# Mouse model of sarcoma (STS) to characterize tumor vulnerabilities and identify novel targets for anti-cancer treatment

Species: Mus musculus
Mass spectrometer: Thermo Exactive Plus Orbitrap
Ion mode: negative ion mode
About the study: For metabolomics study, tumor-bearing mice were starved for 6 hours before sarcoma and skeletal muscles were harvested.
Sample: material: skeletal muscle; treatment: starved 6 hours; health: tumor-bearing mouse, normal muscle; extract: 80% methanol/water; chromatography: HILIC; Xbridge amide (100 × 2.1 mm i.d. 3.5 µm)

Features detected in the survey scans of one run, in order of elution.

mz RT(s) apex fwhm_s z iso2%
145.054 180 2.2e4 9 - -
331.115 181 1.6e5 7 - -
95.976 181 1.0e5 28 - -
90.025 181 7.7e4 10 - -
101.061 181 7.0e4 34 - -
127.076 181 5.2e4 9 - -
295.229 181 1.7e4 6 - -
478.294 182 2.2e5 8 1 -
552.330 182 6.4e4 9 - -
596.394 182 6.1e4 12 - -
88.012 182 5.5e4 15 - -
582.342 182 5.3e4 8 - -
89.036 183 1.8e5 5 - -
329.360 183 2.0e4 8 - -
89.037 184 1.8e5 7 - -
570.378 184 1.4e5 9 1 -
133.051 184 8.4e4 14 - -
784.496 184 5.8e4 14 1 -
256.134 184 2.6e4 7 - -
171.028 187 1.6e5 42 - -
116.072 187 4.0e4 12 - -
384.197 187 3.7e4 13 - -
540.366 188 9.6e4 9 1 -
307.035 188 8.4e4 25 - -
203.042 188 4.8e4 5 - -
295.067 188 2.2e4 7 - -
157.123 189 1.4e5 96 - -
201.026 189 3.8e4 10 - -
738.348 189 3.4e4 12 - -
208.028 189 3.4e4 7 - -
123.902 189 2.6e4 8 - -
217.003 189 2.5e4 14 - -
222.044 189 1.7e4 22 - -
217.012 190 1.4e5 19 - -
130.051 191 1.4e5 13 - -
291.057 191 8.0e4 15 - -
72.993 191 7.6e4 22 - -
216.088 191 7.5e4 12 - -
466.330 191 4.2e4 8 - -
313.052 191 1.8e4 11 - -
185.112 191 1.6e4 12 - -
277.024 191 1.5e4 7 - -
317.099 192 9.8e4 12 - -
171.066 192 8.6e4 28 - -
438.299 192 4.5e4 6 - -
237.092 192 2.4e4 5 - -
254.080 194 7.8e4 9 - -
220.108 194 6.9e4 8 - -
330.117 194 4.9e4 8 - -
281.099 194 2.5e4 7 - -
293.033 194 2.3e4 9 - -
88.041 195 1.8e5 29 - -
227.067 195 1.7e5 14 - -
179.056 195 8.4e4 28 - -
146.082 195 8.3e4 10 - -
437.214 195 7.8e4 8 - -
155.010 195 2.3e4 6 - -
148.040 197 1.8e4 6 - -
226.990 198 2.4e4 6 - -
174.978 198 1.4e4 9 - -
229.033 200 2.9e5 16 1 -
257.028 200 1.3e5 29 - -
180.034 200 7.7e4 24 - -
104.043 200 4.9e4 17 - -
115.921 200 4.7e4 12 - -
866.558 201 4.4e4 11 - -
206.046 201 3.9e4 6 - -
842.559 201 1.7e4 14 - -
167.013 202 2.2e5 14 - -
140.002 202 1.4e5 44 - -
186.046 202 1.4e5 21 - -
760.497 202 8.4e4 20 1 -
124.007 202 6.8e4 54 - -
347.026 202 6.5e4 12 - -
147.030 202 6.0e4 18 - -
112.988 203 2.9e5 18 - -
85.030 203 2.7e5 40 - -
892.576 203 2.2e5 11 1 15
392.120 203 1.6e5 22 - -
208.986 203 1.5e5 15 - -
124.988 203 1.0e5 14 - -
116.929 203 8.9e4 103 - -
868.576 203 8.7e4 13 1 -
130.023 203 7.0e4 26 - -
210.983 203 5.3e4 15 - -
810.511 203 3.9e4 19 - -
135.030 205 2.1e5 6 - -
254.015 205 1.1e5 15 - -
410.131 205 9.8e4 17 - -
240.000 205 6.4e4 226 - -
759.570 205 6.2e4 15 - -
134.895 205 6.0e4 11 - -
140.986 205 4.7e4 20 - -
683.419 205 4.1e4 13 - -
836.526 205 3.7e4 14 1 -
236.005 205 2.9e4 13 - -
245.007 205 2.8e4 13 - -
211.022 205 1.7e4 12 - -
136.892 205 1.6e4 8 - -
253.050 205 1.2e4 8 - -
